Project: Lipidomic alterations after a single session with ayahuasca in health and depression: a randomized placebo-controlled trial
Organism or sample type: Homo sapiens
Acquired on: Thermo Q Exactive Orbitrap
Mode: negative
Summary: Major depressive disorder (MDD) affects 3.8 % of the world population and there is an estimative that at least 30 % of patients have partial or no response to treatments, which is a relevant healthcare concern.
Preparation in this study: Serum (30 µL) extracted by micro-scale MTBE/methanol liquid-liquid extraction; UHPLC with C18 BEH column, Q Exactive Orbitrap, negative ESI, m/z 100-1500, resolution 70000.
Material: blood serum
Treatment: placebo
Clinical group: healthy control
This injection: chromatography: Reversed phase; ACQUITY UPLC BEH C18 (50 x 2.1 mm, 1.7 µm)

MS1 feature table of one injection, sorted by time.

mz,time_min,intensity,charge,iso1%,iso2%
319.2127,11.77,2.0e5,-,-,-
429.2493,11.79,4.6e5,-,-,-
303.1450,11.79,4.3e5,-,-,-
327.1450,11.79,3.8e5,-,-,-
375.2388,11.79,3.6e5,-,-,-
169.0506,11.79,2.5e5,-,-,-
389.2902,11.79,2.5e5,-,-,-
170.9112,11.79,2.1e5,-,-,-
385.1872,11.80,4.0e5,-,-,-
172.1424,11.80,3.8e5,-,-,-
253.1433,11.80,3.4e5,-,-,-
369.1916,11.80,2.7e5,-,-,-
135.0452,11.80,2.4e5,-,-,-
329.1970,11.80,2.3e5,-,-,-
117.9191,11.81,2.6e5,-,-,-
419.2398,11.81,2.4e5,-,-,-
291.1451,11.81,2.4e5,-,-,-
515.2848,11.81,2.4e5,-,-,-
687.5716,11.82,4.2e5,-,-,-
457.2448,11.82,4.1e5,-,-,-
399.2387,11.82,3.8e5,-,-,-
643.5545,11.82,3.6e5,-,-,-
125.0431,11.82,3.1e5,-,-,-
670.5738,11.82,2.8e5,-,-,-
489.1910,11.82,2.7e5,-,-,-
313.2748,11.82,2.6e5,-,-,-
445.2810,11.82,2.3e5,-,-,-
325.1656,11.82,2.3e5,-,-,-
347.1712,11.83,4.5e5,-,-,-
447.2236,11.83,3.7e5,-,-,-
217.0139,11.83,3.2e5,-,-,-
509.3535,11.83,2.8e5,-,-,-
321.1113,11.83,2.7e5,-,-,-
461.3122,11.83,2.3e5,-,-,-
269.1030,11.83,2.2e5,-,-,-
489.2705,11.85,4.3e5,-,-,-
305.1606,11.85,4.2e5,-,-,-
417.2495,11.85,4.0e5,-,-,-
359.2439,11.85,2.6e5,-,-,-
424.3880,11.85,2.3e5,-,-,-
545.3336,11.85,2.1e5,-,-,-
459.2962,11.85,2.0e5,-,-,-
341.2064,11.85,1.9e5,-,-,-
425.1947,11.85,1.8e5,-,-,-
339.2165,11.85,1.6e5,-,-,-
403.2338,11.86,4.5e5,-,-,-
338.2396,11.86,4.1e5,-,-,-
271.1916,11.86,4.0e5,-,-,-
313.1294,11.86,3.5e5,-,-,-
401.1815,11.86,3.4e5,-,-,-
445.2080,11.86,3.1e5,-,-,-
197.1183,11.86,2.7e5,-,-,-
495.2245,11.86,2.6e5,-,-,-
397.2232,11.86,2.5e5,-,-,-
450.1983,11.86,2.4e5,-,-,-
233.1029,11.86,2.0e5,-,-,-
371.2075,11.87,4.6e5,-,-,-
461.2394,11.87,4.2e5,-,-,-
503.2861,11.87,3.9e5,-,-,-
477.2703,11.87,3.0e5,-,-,-
377.2181,11.87,2.7e5,-,-,-
159.1026,11.87,2.6e5,-,-,-
211.0975,11.87,2.6e5,-,-,-
215.1652,11.88,4.6e5,-,-,-
405.2130,11.88,4.3e5,-,-,-
419.2651,11.88,3.7e5,-,-,-
257.1760,11.88,3.7e5,-,-,-
457.2808,11.88,3.7e5,-,-,-
531.3169,11.88,3.5e5,-,-,-
313.1749,11.88,3.3e5,-,-,-
110.9757,11.88,2.6e5,-,-,-
591.5718,11.88,2.5e5,-,-,-
195.1027,11.88,2.4e5,-,-,-
343.2488,11.88,2.3e5,-,-,-
341.2228,11.88,2.2e5,-,-,-
245.1757,11.88,2.1e5,-,-,-
573.3278,11.88,1.9e5,-,-,-
433.2443,11.89,4.2e5,-,-,-
461.2757,11.89,4.1e5,-,-,-
443.2285,11.89,3.3e5,-,-,-
523.2555,11.89,3.2e5,-,-,-
501.2704,11.89,3.1e5,-,-,-
409.4050,11.89,2.8e5,-,-,-
515.3225,11.89,2.6e5,-,-,-
413.3271,11.89,2.6e5,-,-,-
261.1707,11.89,2.3e5,-,-,-
151.0764,11.89,2.2e5,-,-,-
377.1818,11.89,2.1e5,-,-,-
411.3481,11.91,4.4e5,-,-,-
403.2699,11.91,3.9e5,-,-,-
391.1975,11.91,3.5e5,-,-,-
387.2389,11.91,3.2e5,-,-,-
357.2282,11.91,3.1e5,-,-,-
287.0447,11.91,2.7e5,-,-,-
361.0425,11.91,2.5e5,-,-,-
419.2399,11.91,2.2e5,-,-,-
285.1709,11.92,4.7e5,-,-,-
211.1340,11.92,4.4e5,-,-,-
285.1344,11.92,4.4e5,-,-,-
373.2231,11.92,3.7e5,-,-,-
